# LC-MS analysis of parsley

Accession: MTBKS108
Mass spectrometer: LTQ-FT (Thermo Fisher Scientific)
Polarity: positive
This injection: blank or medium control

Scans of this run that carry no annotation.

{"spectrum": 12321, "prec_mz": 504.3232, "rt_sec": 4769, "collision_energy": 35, "peaks": {"487.3323": 999, "486.6913": 196, "431.1766": 26}}

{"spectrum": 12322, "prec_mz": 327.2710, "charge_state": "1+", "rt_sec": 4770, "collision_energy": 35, "peaks": {"311.1949": 999, "252.8711": 610, "250.9418": 306, "255.1125": 180, "174.8429": 152, "183.0281": 65, "287.9710": 62, "293.1675": 58, "312.0931": 55, "229.1826": 49, "282.7844": 43, "270.7621": 42, "197.0439": 42, "98.8911": 41}}

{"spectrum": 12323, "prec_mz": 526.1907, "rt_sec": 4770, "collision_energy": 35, "peaks": {"507.4201": 999, "509.1419": 845, "508.3281": 738, "481.5037": 499, "367.2897": 395, "423.4150": 365, "467.2475": 325, "407.3077": 287, "466.3566": 285, "405.0099": 254, "291.3491": 248, "282.0483": 201, "424.1397": 184, "484.9544": 184}}

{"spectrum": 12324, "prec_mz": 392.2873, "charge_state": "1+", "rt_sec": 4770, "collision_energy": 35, "peaks": {"148.9016": 999, "374.2433": 652, "149.9138": 534, "279.9840": 478, "167.0688": 449, "278.7318": 284, "343.3924": 230, "375.2026": 173, "356.8205": 144, "167.9733": 132, "315.2236": 97, "304.1564": 92, "258.0639": 80, "285.0740": 67}}

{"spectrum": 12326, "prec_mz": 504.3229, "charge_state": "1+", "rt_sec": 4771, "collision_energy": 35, "peaks": {"487.2303": 999}}

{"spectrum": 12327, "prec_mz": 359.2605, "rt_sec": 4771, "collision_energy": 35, "peaks": {"341.3046": 999, "251.2143": 126, "265.2155": 105, "323.1682": 93, "284.3161": 41, "213.1760": 36, "314.3243": 35, "315.1164": 34, "193.2162": 31, "111.1307": 27, "288.1891": 24, "332.2706": 22}}

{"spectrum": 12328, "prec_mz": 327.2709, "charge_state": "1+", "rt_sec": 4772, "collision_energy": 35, "peaks": {"311.1063": 999, "252.9003": 839, "250.8984": 429, "255.1066": 182, "174.9386": 168, "197.1083": 112, "287.8102": 108, "137.0631": 100, "297.2042": 75, "283.1489": 70, "181.0992": 68, "268.7050": 65, "122.9633": 56, "293.2883": 56}}

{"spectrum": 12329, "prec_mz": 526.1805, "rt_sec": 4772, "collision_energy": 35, "peaks": {"509.0639": 999, "507.8431": 715, "489.7010": 685, "466.4612": 587, "465.1015": 385, "262.1406": 380, "477.0245": 372, "381.3849": 368, "280.3108": 322, "277.0452": 256, "178.8606": 237, "492.5125": 232, "335.9603": 228, "454.2936": 228}}

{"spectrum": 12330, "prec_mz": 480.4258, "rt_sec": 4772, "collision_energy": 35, "peaks": {"462.2935": 999, "420.3509": 762, "463.2895": 638, "292.2553": 229, "434.3493": 226, "435.0775": 184, "390.3494": 167, "422.1389": 157, "442.4769": 157, "298.0221": 131, "322.2843": 129, "402.1508": 115, "417.0819": 111, "182.9801": 106}}

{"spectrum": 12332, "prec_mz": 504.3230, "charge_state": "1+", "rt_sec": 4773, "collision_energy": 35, "peaks": {"487.2158": 999}}

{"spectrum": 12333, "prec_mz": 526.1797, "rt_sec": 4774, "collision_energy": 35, "peaks": {"508.1655": 999, "509.2327": 365, "465.4548": 302, "507.2100": 183, "354.1517": 181, "422.4738": 171, "294.0972": 140, "438.1914": 128, "492.3746": 107, "327.2576": 99, "352.3915": 96, "357.8318": 92, "491.2382": 88, "406.7401": 87}}

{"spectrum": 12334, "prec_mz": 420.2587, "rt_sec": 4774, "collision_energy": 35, "peaks": {"402.4465": 999, "385.2590": 338, "139.0873": 311, "403.3828": 238, "368.7407": 188, "290.2965": 187, "384.3006": 161, "370.9485": 148, "199.0156": 145, "374.2152": 144, "363.9859": 143, "192.9878": 140, "333.9629": 137, "268.0609": 114}}
